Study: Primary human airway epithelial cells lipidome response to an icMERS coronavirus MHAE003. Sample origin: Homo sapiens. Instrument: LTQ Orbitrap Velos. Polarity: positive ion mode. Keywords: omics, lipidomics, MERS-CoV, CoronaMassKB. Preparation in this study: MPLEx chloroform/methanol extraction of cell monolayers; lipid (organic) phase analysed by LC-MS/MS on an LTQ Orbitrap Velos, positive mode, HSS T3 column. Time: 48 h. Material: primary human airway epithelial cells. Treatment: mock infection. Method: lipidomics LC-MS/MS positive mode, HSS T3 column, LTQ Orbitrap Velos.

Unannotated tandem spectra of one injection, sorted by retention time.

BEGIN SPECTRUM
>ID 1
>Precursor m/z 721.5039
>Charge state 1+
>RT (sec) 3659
# mz, Abund
184.0096, 100
575.6498, 10
579.7065, 9
580.8079, 15
613.6029, 6
663.8004, 14
672.7869, 4
686.8051, 8
703.8042, 21
704.9626, 6
END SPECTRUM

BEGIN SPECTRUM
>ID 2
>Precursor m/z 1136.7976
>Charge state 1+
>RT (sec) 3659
# mz, Abund
461.4272, 6
632.9680, 100
649.9060, 9
650.8835, 50
975.2167, 22
1051.5001, 5
1119.0104, 38
END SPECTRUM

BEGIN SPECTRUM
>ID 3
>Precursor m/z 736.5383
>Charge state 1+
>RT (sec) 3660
# mz, Abund
95.0853, 1
184.0727, 30
185.0764, 7
186.0773, 3
266.2835, 21
292.2990, 2
294.3145, 100
END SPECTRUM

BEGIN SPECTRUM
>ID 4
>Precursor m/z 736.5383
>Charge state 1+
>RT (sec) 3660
# mz, Abund
183.9349, 76
185.0233, 17
296.3692, 14
448.3728, 28
663.5240, 100
664.5573, 15
678.8278, 12
701.7045, 13
718.8020, 41
719.7589, 16
END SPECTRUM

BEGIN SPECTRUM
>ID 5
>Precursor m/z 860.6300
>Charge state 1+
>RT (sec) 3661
# mz, Abund
196.2071, 55
197.2312, 37
198.1765, 49
246.2810, 95
640.8965, 36
675.8158, 100
719.7683, 28
801.8058, 35
842.9283, 79
843.9609, 31
END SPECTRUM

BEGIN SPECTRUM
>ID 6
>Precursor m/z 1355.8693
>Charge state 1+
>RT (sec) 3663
# mz, Abund
772.8322, 16
1064.9519, 100
1137.9067, 21
1152.9449, 30
1175.0098, 16
1209.0881, 16
1241.9224, 16
1309.5846, 14
1326.5996, 58
1338.1365, 35
END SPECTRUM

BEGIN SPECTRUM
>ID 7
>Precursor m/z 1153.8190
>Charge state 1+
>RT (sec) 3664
# mz, Abund
491.6965, 23
630.7339, 23
649.9161, 37
666.8326, 33
667.9489, 30
869.7152, 33
978.1268, 24
991.9713, 100
1135.1442, 21
1136.0514, 51
END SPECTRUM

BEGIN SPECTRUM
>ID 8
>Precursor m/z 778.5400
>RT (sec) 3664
# mz, Abund
264.3000, 30
598.6735, 77
600.7568, 15
616.6476, 20
636.6674, 15
637.7271, 14
663.5192, 18
734.5730, 100
735.7078, 64
760.8103, 10
END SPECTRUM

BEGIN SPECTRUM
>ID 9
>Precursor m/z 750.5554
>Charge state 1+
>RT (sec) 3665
# mz, Abund
184.1147, 22
390.3907, 39
607.7004, 13
609.7131, 21
649.9283, 17
663.5526, 81
707.7168, 100
732.7103, 27
733.8408, 10
741.6367, 22
END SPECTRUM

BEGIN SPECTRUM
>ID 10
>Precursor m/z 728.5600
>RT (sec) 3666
# mz, Abund
337.3258, 2
339.3619, 24
364.3358, 15
365.3903, 6
390.3062, 100
390.9868, 6
392.3639, 8
587.6135, 3
684.6196, 2
710.6520, 15
END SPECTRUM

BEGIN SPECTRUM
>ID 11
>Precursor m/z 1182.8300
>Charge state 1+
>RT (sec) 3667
# mz, Abund
595.6115, 13
618.6526, 16
695.9169, 13
696.7534, 50
793.5238, 17
858.0348, 21
1020.9591, 100
1022.0249, 15
1080.9578, 18
1165.0990, 28
END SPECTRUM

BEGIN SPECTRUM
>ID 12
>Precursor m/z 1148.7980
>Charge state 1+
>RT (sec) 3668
# mz, Abund
538.5654, 62
617.4960, 38
661.8727, 51
662.7805, 38
663.8723, 28
986.8981, 36
1036.0612, 62
1037.0717, 63
1077.8616, 51
1130.9814, 100
END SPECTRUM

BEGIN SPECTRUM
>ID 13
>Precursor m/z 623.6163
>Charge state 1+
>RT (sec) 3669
# mz, Abund
264.2669, 65
265.2675, 33
282.2781, 78
283.2820, 30
300.2883, 100
301.2921, 56
340.3575, 24
511.2614, 47
567.3207, 25
605.6490, 61
END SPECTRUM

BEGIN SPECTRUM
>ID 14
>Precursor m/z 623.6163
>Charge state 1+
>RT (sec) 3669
# mz, Abund
264.2600, 12
265.2872, 12
301.2135, 13
340.3619, 12
341.3936, 7
565.6752, 100
567.4407, 76
604.8461, 48
605.8179, 91
606.7189, 17
END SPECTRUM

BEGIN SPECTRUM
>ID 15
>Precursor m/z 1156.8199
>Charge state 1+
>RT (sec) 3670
# mz, Abund
528.4325, 9
592.5176, 9
668.8714, 10
670.9958, 14
993.0691, 8
994.9893, 100
996.0229, 25
1082.2212, 11
1097.2039, 16
1139.2642, 13
END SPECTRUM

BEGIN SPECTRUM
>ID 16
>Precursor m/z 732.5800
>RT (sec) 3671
# mz, Abund
184.0727, 100
339.2887, 4
340.2919, 8
341.2947, 4
364.2592, 3
365.2637, 5
366.2659, 2
367.3197, 15
368.3232, 27
369.3261, 17
END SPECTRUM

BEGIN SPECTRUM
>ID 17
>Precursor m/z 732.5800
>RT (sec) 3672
# mz, Abund
184.0710, 22
364.3996, 89
365.2471, 100
366.2682, 31
367.4279, 23
368.3208, 34
392.3531, 25
393.3612, 29
713.7002, 31
714.7390, 26
END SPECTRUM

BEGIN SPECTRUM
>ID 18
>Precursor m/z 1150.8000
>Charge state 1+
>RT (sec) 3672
# mz, Abund
311.2797, 48
419.4154, 44
546.4728, 53
564.6483, 72
664.8115, 47
989.1931, 83
1039.1412, 100
1046.0082, 43
1092.0532, 58
1132.9695, 76
END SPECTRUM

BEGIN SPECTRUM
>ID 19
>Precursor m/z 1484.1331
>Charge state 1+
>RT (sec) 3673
# mz, Abund
363.3893, 6
364.2560, 14
392.3708, 28
589.7364, 9
613.7057, 9
730.7253, 51
754.6017, 100
780.7234, 6
976.9524, 20
980.9673, 15
END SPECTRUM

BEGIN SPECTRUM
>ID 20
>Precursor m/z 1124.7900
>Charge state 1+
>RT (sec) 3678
# mz, Abund
522.5430, 100
538.5424, 28
566.6174, 14
638.8548, 22
739.3859, 18
755.6868, 19
783.8075, 15
1013.0774, 42
1013.7333, 22
1107.1389, 46
END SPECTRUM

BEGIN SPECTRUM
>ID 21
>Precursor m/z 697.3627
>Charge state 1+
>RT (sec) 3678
# mz, Abund
322.2694, 3
323.3799, 75
340.0812, 22
566.6616, 11
639.6774, 2
640.5479, 2
641.6308, 4
660.8897, 5
678.8134, 92
680.1831, 100
END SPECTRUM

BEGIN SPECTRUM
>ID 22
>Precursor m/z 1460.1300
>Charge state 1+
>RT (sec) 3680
# mz, Abund
339.3566, 8
364.3749, 7
392.3242, 32
462.4488, 2
589.7565, 16
712.7178, 5
729.0581, 3
730.6752, 100
953.0010, 7
981.0443, 21
END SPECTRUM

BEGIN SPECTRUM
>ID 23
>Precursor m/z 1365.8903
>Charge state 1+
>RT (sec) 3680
# mz, Abund
568.9341, 52
658.8501, 45
765.5923, 58
796.6978, 100
798.7827, 52
971.4841, 47
999.1510, 62
1000.1134, 65
1305.1368, 98
1315.7567, 53
END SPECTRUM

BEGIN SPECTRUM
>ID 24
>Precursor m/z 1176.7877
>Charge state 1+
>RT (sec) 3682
# mz, Abund
1014.9429, 100
1015.9213, 18
END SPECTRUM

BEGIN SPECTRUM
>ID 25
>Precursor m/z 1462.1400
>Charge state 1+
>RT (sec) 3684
# mz, Abund
392.4261, 43
393.4225, 17
590.6947, 13
591.6499, 10
730.7417, 53
731.6974, 100
732.6717, 38
981.0459, 10
982.1023, 18
983.1017, 25
END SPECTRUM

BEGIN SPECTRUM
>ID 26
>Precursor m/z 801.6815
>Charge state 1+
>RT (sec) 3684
# mz, Abund
184.0278, 100
184.8124, 3
658.7249, 9
659.7084, 9
660.6915, 53
661.6096, 1
742.9111, 1
783.8193, 15
END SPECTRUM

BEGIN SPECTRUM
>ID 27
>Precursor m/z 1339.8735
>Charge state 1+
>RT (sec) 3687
# mz, Abund
607.6492, 45
629.4894, 51
768.7178, 49
772.8829, 100
774.6163, 59
947.7499, 54
974.5280, 72
975.5349, 48
1199.0300, 78
1281.4301, 39
END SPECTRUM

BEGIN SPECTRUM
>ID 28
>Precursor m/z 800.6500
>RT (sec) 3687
# mz, Abund
184.0850, 20
185.1171, 2
657.7668, 9
659.0310, 22
659.7047, 100
660.4208, 5
782.7622, 3
END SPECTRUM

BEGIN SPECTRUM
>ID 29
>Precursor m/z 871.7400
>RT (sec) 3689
# mz, Abund
685.7761, 9
686.6887, 100
688.7031, 4
732.8319, 3
759.0370, 5
760.0093, 3
811.9366, 4
812.8298, 7
813.9081, 4
853.8751, 18
END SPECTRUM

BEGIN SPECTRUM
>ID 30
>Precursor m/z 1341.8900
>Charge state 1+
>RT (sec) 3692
# mz, Abund
596.8188, 13
751.9551, 11
774.0432, 24
774.8557, 100
882.9530, 11
1057.9607, 25
1139.0537, 33
1222.0652, 12
1306.2396, 18
1324.0308, 41
END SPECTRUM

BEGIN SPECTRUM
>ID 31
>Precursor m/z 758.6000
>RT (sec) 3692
# mz, Abund
184.0038, 100
368.2519, 13
390.4180, 32
391.3860, 49
392.3342, 27
418.3380, 14
419.3683, 23
420.3746, 13
739.8120, 19
740.7324, 42
END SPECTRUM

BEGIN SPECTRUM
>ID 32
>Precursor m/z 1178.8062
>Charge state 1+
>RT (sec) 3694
# mz, Abund
469.1538, 16
542.4619, 11
590.4622, 20
594.4951, 14
854.9825, 13
1016.2140, 29
1016.9628, 100
1018.2599, 20
1106.5983, 22
1161.9242, 13
END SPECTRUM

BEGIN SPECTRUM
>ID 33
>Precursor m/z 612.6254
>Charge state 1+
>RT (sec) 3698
# mz, Abund
440.6511, 31
454.5401, 9
482.5290, 12
496.6011, 7
510.7307, 5
538.6513, 4
552.6039, 5
566.6847, 5
578.6974, 6
594.7778, 100
END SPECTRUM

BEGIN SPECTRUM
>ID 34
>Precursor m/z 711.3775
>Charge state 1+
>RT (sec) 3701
# mz, Abund
319.3705, 21
337.3754, 100
340.0493, 23
586.7603, 6
590.6820, 6
612.7029, 11
655.6215, 9
692.8423, 26
693.8256, 34
694.5214, 49
END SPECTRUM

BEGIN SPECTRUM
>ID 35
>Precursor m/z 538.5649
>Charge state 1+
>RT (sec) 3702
# mz, Abund
239.2274, 74
267.2520, 85
272.2925, 14
300.1249, 12
480.5275, 11
503.5386, 37
504.9489, 23
508.7057, 10
520.6451, 100
521.3352, 92
END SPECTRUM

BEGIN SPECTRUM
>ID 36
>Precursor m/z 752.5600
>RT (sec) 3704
# mz, Abund
120.9658, 24
145.9976, 7
164.0079, 64
307.2987, 13
363.2887, 23
441.2364, 12
589.5541, 24
611.5359, 17
709.5129, 100
752.5520, 26
END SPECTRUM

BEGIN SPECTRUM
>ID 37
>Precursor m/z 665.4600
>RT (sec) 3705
# mz, Abund
309.2783, 96
310.2815, 24
311.2939, 100
312.2970, 29
496.2696, 4
497.2728, 8
552.3318, 5
553.3347, 13
609.3991, 10
665.4525, 3
END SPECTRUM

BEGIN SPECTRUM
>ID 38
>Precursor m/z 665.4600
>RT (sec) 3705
# mz, Abund
309.2624, 53
310.2749, 11
311.3433, 59
312.3537, 16
552.4523, 5
553.3913, 16
608.5417, 32
609.5118, 100
646.7759, 19
647.7117, 30
END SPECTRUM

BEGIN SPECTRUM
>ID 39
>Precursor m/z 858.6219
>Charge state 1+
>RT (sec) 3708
# mz, Abund
196.0883, 25
246.0123, 3
603.6948, 3
673.7252, 100
717.6947, 9
746.8163, 3
798.5858, 4
800.9218, 3
839.9065, 5
840.8502, 14
END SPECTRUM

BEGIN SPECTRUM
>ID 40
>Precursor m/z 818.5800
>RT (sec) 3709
# mz, Abund
184.0290, 57
184.9836, 12
186.1167, 3
631.7030, 3
632.6523, 5
633.6879, 100
663.5907, 4
677.6031, 2
799.8976, 4
800.7952, 24
END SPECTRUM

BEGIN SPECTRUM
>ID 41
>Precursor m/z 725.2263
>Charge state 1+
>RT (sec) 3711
# mz, Abund
364.3676, 36
390.3706, 27
666.6396, 25
667.8209, 16
668.6705, 15
669.6632, 50
681.6481, 68
682.6710, 37
706.7581, 100
707.8689, 70
END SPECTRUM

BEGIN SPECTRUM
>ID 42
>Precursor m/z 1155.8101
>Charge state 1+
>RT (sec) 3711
# mz, Abund
595.3380, 68
616.4592, 47
652.7345, 42
786.8615, 77
991.4978, 40
993.8982, 58
994.9172, 100
995.6426, 38
1035.9688, 68
1098.1691, 53
END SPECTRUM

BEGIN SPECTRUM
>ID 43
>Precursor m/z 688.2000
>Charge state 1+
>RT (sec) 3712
# mz, Abund
149.0444, 34
225.0424, 30
343.0148, 30
357.0663, 50
359.0313, 34
360.0273, 33
361.0249, 100
362.0255, 38
363.0225, 41
431.0853, 28
END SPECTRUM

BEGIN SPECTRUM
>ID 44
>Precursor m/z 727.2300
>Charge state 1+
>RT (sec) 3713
# mz, Abund
363.2245, 5
364.4385, 100
390.3654, 16
391.3597, 18
461.4010, 47
629.5568, 15
639.5153, 58
656.5797, 47
669.6993, 65
708.8879, 33
END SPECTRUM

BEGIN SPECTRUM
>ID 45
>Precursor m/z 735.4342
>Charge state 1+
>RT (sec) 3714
# mz, Abund
184.1140, 58
322.0574, 22
361.4314, 34
379.3884, 100
593.6506, 41
594.6421, 9
637.6714, 10
716.7377, 9
717.8879, 17
718.5945, 27
END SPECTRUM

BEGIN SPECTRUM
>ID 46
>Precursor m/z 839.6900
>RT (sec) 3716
# mz, Abund
184.0561, 100
468.4797, 12
654.6097, 3
656.7068, 3
699.6361, 3
727.7848, 2
779.7283, 4
780.7969, 29
792.8029, 3
821.8024, 34
END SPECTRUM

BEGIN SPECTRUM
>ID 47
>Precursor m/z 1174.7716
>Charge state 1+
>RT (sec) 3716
# mz, Abund
1012.8875, 100
1013.8601, 17
END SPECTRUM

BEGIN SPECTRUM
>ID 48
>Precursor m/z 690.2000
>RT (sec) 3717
# mz, Abund
345.0687, 9
359.1494, 13
431.1201, 34
432.1562, 34
433.1425, 82
434.1497, 37
435.1472, 35
633.5110, 100
634.5599, 82
672.8210, 11
END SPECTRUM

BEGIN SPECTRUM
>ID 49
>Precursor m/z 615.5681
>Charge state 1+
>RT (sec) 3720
# mz, Abund
279.2749, 22
305.2793, 7
307.3319, 32
557.7032, 8
559.5334, 8
579.6943, 9
580.6832, 10
596.7871, 42
597.7317, 100
598.6749, 13
END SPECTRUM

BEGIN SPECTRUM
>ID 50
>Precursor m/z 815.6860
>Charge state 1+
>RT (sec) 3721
# mz, Abund
184.0783, 100
185.0163, 13
186.1297, 4
631.7003, 7
632.6738, 63
633.7336, 2
655.7943, 5
759.6699, 1
799.8247, 19
END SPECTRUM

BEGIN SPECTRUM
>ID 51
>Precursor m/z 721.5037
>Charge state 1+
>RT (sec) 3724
# mz, Abund
184.0954, 98
365.3598, 100
366.3983, 36
579.6592, 21
580.6326, 17
591.6083, 19
592.5934, 11
702.8013, 17
703.7778, 24
704.7446, 11
END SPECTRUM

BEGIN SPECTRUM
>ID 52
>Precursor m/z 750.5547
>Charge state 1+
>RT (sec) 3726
# mz, Abund
120.9663, 3
146.9815, 4
164.0074, 4
184.0726, 100
185.0766, 22
186.0770, 8
361.2733, 3
609.5699, 2
626.5831, 14
707.4958, 4
END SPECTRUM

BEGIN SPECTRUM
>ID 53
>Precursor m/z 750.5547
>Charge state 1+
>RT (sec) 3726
# mz, Abund
184.0359, 68
185.0985, 15
412.2862, 9
609.7585, 45
626.7230, 100
649.6886, 10
694.5286, 10
707.6359, 67
732.3019, 17
732.9271, 26
END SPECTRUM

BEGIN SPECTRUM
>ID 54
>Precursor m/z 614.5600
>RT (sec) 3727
# mz, Abund
264.2861, 20
314.3468, 19
353.4387, 20
381.4471, 32
399.4135, 32
427.4706, 49
579.7158, 51
595.7377, 100
596.6937, 91
597.5992, 54
END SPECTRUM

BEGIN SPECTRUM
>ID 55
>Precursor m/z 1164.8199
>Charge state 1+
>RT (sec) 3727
# mz, Abund
578.6359, 49
660.8304, 57
676.7831, 40
946.9647, 53
1008.9460, 43
1054.1129, 40
1105.1437, 90
1114.1310, 41
1144.9584, 75
1147.2671, 100
END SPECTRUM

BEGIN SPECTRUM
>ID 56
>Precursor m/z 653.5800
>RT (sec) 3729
# mz, Abund
283.2638, 6
297.2780, 100
298.2812, 68
311.2935, 96
312.2968, 68
325.3088, 7
326.3116, 5
541.3770, 13
597.4407, 27
635.6088, 15
END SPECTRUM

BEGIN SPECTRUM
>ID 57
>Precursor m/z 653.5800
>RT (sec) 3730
# mz, Abund
283.2437, 7
297.3274, 97
298.2923, 41
311.2451, 100
312.2314, 51
325.3138, 8
597.4649, 44
634.7869, 9
635.7479, 78
636.6899, 7
END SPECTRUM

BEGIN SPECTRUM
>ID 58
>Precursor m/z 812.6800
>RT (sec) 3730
# mz, Abund
184.1423, 42
208.0642, 14
358.1203, 9
605.6765, 18
632.7224, 15
656.7585, 7
671.7397, 100
725.7063, 36
753.6772, 37
794.8973, 40
END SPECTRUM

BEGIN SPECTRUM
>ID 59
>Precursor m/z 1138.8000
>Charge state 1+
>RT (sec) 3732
# mz, Abund
562.3793, 56
580.5449, 50
632.9008, 100
651.8672, 47
652.7463, 91
668.6960, 46
1061.0977, 75
1076.2104, 61
1077.4045, 51
1120.1643, 77
END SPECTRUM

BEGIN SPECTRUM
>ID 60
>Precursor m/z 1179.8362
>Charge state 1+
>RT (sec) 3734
# mz, Abund
283.3294, 49
309.3370, 45
665.5737, 35
673.5437, 48
775.5978, 35
806.6262, 43
1107.4780, 64
1125.1429, 40
1150.5652, 36
1163.0447, 100
END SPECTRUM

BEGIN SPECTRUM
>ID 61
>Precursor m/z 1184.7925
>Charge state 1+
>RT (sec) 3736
# mz, Abund
1022.9520, 100
1023.9456, 15
END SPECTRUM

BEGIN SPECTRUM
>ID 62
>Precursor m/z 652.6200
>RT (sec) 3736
# mz, Abund
264.2676, 17
265.2520, 5
282.2784, 30
297.2780, 37
300.2890, 32
311.2937, 37
318.2993, 18
616.6005, 14
634.6100, 100
652.6134, 52
END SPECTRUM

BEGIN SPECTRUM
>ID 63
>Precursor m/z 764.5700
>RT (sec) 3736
# mz, Abund
184.0807, 81
255.3008, 33
292.2960, 60
467.5265, 56
491.4434, 88
575.5190, 44
579.6528, 100
745.8336, 30
746.8229, 64
747.8865, 42
END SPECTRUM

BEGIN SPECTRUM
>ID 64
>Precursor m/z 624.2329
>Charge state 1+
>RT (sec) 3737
# mz, Abund
149.0445, 51
167.0548, 21
221.0836, 100
225.0422, 94
239.0942, 71
281.0502, 21
295.1023, 47
299.0608, 43
355.0680, 10
369.1208, 15
END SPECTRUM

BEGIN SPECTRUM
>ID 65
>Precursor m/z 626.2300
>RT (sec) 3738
# mz, Abund
149.0444, 44
221.0838, 100
222.0845, 27
223.0803, 42
225.0423, 75
239.0943, 66
241.0911, 27
295.1022, 52
297.0999, 43
301.0587, 26
END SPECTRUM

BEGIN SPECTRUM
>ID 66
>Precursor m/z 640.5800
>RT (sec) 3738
# mz, Abund
264.2679, 100
283.2631, 14
292.2990, 64
296.3305, 40
464.5174, 15
496.5069, 38
510.5229, 47
524.5382, 24
622.5963, 24
622.6640, 18
END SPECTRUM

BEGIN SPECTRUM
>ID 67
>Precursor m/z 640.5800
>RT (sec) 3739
# mz, Abund
292.2776, 15
339.3877, 13
340.3843, 25
341.3878, 17
496.6796, 23
510.6073, 25
524.6536, 16
605.7130, 31
622.7781, 100
623.6926, 37
END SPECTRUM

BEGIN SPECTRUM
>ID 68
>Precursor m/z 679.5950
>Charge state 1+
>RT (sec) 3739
# mz, Abund
311.2947, 11
383.1396, 11
384.1426, 20
385.1465, 14
440.2057, 26
441.2092, 22
510.2834, 40
511.2858, 48
566.3447, 43
567.3479, 100
END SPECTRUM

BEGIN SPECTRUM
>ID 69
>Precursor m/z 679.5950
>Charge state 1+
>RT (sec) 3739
# mz, Abund
325.3407, 3
566.3793, 4
567.4947, 10
619.7460, 4
622.6436, 26
623.5111, 100
624.2358, 6
661.0410, 3
661.8001, 12
662.8012, 4
END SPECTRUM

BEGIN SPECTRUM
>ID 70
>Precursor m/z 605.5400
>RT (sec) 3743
# mz, Abund
247.2353, 21
248.2855, 21
265.2715, 100
266.2632, 87
321.3406, 21
322.2609, 25
340.1995, 21
530.6118, 39
586.6627, 43
587.6849, 25
END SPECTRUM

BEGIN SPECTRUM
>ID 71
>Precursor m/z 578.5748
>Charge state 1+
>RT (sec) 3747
# mz, Abund
264.3283, 26
265.3053, 51
266.2898, 30
295.2512, 13
309.3537, 14
313.3374, 10
548.7026, 12
549.7260, 5
560.7378, 100
561.6967, 46
END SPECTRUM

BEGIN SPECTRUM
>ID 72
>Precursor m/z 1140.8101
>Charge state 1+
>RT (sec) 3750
# mz, Abund
312.1301, 22
536.3668, 23
537.2638, 21
554.4367, 26
582.4791, 32
816.7747, 22
950.5905, 22
1067.2755, 23
1081.1448, 67
1123.1206, 100
END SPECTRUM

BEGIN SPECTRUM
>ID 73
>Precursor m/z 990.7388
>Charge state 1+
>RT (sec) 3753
# mz, Abund
378.3032, 16
404.0505, 15
652.8265, 15
706.8378, 24
707.8217, 16
868.9774, 14
908.8129, 21
959.0571, 16
972.9038, 100
973.7906, 18
END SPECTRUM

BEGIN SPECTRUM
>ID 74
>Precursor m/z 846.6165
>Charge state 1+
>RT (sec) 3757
# mz, Abund
104.1061, 2
109.1009, 2
124.9994, 6
129.9809, 1
184.0726, 100
185.0762, 21
186.0771, 12
187.0800, 2
264.2680, 2
458.2487, 1
END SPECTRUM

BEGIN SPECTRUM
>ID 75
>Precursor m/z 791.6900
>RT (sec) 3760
# mz, Abund
184.0228, 42
184.9937, 13
186.0214, 4
605.6678, 9
606.6583, 100
607.4791, 2
773.8850, 7
774.8337, 1
END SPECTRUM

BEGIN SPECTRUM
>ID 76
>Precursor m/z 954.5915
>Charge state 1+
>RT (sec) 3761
# mz, Abund
577.6671, 28
584.8057, 75
585.7327, 33
603.6606, 38
640.8260, 48
841.8961, 83
842.9597, 47
894.9553, 29
936.0288, 79
936.9038, 100
END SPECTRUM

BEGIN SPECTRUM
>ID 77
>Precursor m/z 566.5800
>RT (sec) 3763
# mz, Abund
267.3028, 100
267.9604, 5
295.2634, 4
300.3293, 17
310.3086, 2
510.4088, 2
537.6633, 5
547.6597, 2
548.6937, 22
549.6356, 3
END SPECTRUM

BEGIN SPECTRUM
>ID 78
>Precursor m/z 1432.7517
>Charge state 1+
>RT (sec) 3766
# mz, Abund
789.7635, 43
869.0559, 66
872.4781, 53
1067.1604, 79
1068.2739, 83
1117.1779, 48
1223.9331, 100
1286.6095, 77
1371.4335, 49
1401.4290, 48
END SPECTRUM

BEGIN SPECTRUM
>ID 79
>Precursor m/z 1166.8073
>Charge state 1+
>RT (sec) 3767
# mz, Abund
519.5092, 89
562.0931, 95
564.5938, 100
588.9652, 82
605.7570, 55
606.4276, 89
662.7144, 67
926.9702, 71
1111.3848, 75
1152.0493, 58
END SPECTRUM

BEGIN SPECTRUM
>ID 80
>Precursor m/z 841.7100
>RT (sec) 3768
# mz, Abund
184.0331, 100
185.0082, 8
456.0223, 4
656.6356, 9
729.9497, 3
781.8864, 4
782.8247, 11
783.7224, 9
790.5597, 2
823.8741, 24
END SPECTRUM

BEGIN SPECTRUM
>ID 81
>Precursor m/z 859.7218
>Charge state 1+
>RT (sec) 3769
# mz, Abund
184.0619, 100
351.3206, 1
637.5995, 1
674.0579, 1
674.7711, 14
799.7571, 2
800.8254, 2
801.8303, 2
841.9293, 15
842.9691, 2
END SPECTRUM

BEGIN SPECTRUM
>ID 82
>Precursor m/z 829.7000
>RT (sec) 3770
# mz, Abund
184.0823, 100
185.0783, 27
186.0889, 7
644.7075, 2
667.7521, 2
686.7102, 2
688.8049, 9
770.8746, 4
811.0288, 3
811.8904, 40
END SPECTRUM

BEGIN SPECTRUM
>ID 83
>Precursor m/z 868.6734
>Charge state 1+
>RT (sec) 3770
# mz, Abund
184.0948, 100
184.9066, 3
604.6574, 3
661.8536, 5
683.7632, 35
781.8785, 5
809.8611, 3
850.0875, 4
851.0083, 7
851.8759, 2
END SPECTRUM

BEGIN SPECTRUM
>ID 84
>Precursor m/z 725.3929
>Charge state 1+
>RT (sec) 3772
# mz, Abund
167.1181, 1
333.3916, 27
340.0144, 23
350.7555, 7
351.4037, 100
706.6445, 3
707.7468, 10
708.4590, 40
END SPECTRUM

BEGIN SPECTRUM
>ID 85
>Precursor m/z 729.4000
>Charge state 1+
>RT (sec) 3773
# mz, Abund
339.3455, 27
342.0586, 9
351.3444, 6
353.4162, 17
364.3414, 19
390.3272, 100
391.3786, 53
710.6611, 19
711.6853, 41
712.5901, 19
END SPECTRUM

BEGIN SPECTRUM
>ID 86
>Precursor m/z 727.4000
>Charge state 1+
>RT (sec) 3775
# mz, Abund
335.3749, 16
340.0683, 26
341.0589, 13
342.0620, 16
351.3978, 100
352.4370, 78
353.4233, 50
708.2496, 8
709.5115, 74
710.5211, 77
END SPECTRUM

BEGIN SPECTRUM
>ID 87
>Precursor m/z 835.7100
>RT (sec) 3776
# mz, Abund
184.0369, 35
185.0262, 10
186.0354, 4
652.8531, 5
694.7645, 2
748.6396, 2
775.8915, 3
776.7471, 100
777.5969, 3
817.9878, 6
END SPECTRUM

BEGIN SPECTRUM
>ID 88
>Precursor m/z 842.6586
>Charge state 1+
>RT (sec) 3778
# mz, Abund
184.0468, 100
185.0345, 19
186.0057, 3
579.4757, 2
657.7672, 6
658.7288, 61
659.7233, 1
745.6837, 2
785.9075, 2
825.9487, 8
END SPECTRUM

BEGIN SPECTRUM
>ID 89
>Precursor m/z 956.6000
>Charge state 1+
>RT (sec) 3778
# mz, Abund
184.0729, 8
252.2677, 12
264.2678, 100
280.2996, 4
282.2780, 16
292.2990, 30
368.3857, 3
614.6220, 6
616.6358, 6
632.6312, 10
END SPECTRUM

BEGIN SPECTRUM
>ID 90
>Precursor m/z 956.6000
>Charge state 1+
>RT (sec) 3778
# mz, Abund
264.3091, 32
292.3525, 24
368.4392, 6
614.7781, 100
616.8373, 17
632.8134, 90
794.9017, 32
897.0309, 9
938.0664, 17
939.0131, 21
END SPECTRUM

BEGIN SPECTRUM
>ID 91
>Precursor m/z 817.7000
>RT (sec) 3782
# mz, Abund
184.0595, 100
185.0108, 25
186.0708, 6
632.0792, 8
632.7330, 54
633.6605, 2
676.7495, 4
757.9122, 2
799.8693, 14
800.7654, 2
END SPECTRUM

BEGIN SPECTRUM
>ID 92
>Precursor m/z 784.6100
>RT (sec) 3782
# mz, Abund
95.0855, 1
124.9999, 1
146.9819, 1
184.0728, 100
207.9969, 2
391.3198, 10
392.3232, 17
393.3268, 12
394.3004, 1
643.6007, 7
END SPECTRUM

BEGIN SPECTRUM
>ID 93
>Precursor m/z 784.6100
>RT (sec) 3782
# mz, Abund
184.0861, 9
391.4230, 15
392.3846, 72
393.3673, 80
394.3406, 33
643.6788, 100
724.7133, 5
725.6464, 4
765.8014, 7
766.7679, 23
END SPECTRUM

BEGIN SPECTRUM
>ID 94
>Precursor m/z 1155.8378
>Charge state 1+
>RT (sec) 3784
# mz, Abund
309.1702, 28
569.2751, 29
578.4473, 37
786.8708, 37
995.0336, 87
1000.4802, 36
1026.1233, 27
1043.7449, 50
1096.2638, 33
1138.1926, 100
END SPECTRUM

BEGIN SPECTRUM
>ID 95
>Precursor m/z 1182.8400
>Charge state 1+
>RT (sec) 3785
# mz, Abund
545.3453, 33
574.3558, 50
586.4504, 44
696.8284, 100
712.6979, 30
844.9014, 51
1020.0542, 37
1071.4692, 52
1095.8114, 29
1137.7209, 46
END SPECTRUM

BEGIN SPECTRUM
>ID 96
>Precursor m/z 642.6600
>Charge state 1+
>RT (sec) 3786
# mz, Abund
297.3339, 15
353.3966, 14
526.5463, 13
540.5606, 13
554.5760, 13
568.5927, 15
582.6082, 16
596.6236, 12
624.6545, 24
642.6668, 100
END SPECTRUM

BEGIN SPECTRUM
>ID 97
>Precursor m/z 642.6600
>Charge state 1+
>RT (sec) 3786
# mz, Abund
296.2903, 10
525.6252, 8
526.6425, 12
540.6859, 10
554.6703, 12
568.6990, 15
582.6931, 13
596.7419, 11
623.7593, 42
624.7953, 100
END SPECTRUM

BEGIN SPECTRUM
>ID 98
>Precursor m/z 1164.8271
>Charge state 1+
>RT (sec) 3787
# mz, Abund
678.8045, 100
823.0686, 12
840.9810, 9
1001.8940, 7
1003.1898, 23
1075.1628, 7
1104.9240, 6
1129.5868, 11
1147.2166, 12
1156.3046, 12
END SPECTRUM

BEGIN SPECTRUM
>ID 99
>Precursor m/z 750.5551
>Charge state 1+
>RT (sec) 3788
# mz, Abund
95.0853, 9
120.9656, 6
164.0077, 11
184.0726, 47
185.0764, 10
186.0775, 4
361.2715, 5
371.0457, 100
372.0490, 34
626.5789, 3
END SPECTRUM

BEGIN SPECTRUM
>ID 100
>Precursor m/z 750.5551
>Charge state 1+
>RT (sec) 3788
# mz, Abund
184.1300, 17
371.0623, 100
372.0676, 35
390.3672, 20
626.6600, 18
693.5997, 9
694.6263, 11
707.5914, 41
731.7983, 11
732.7700, 23
END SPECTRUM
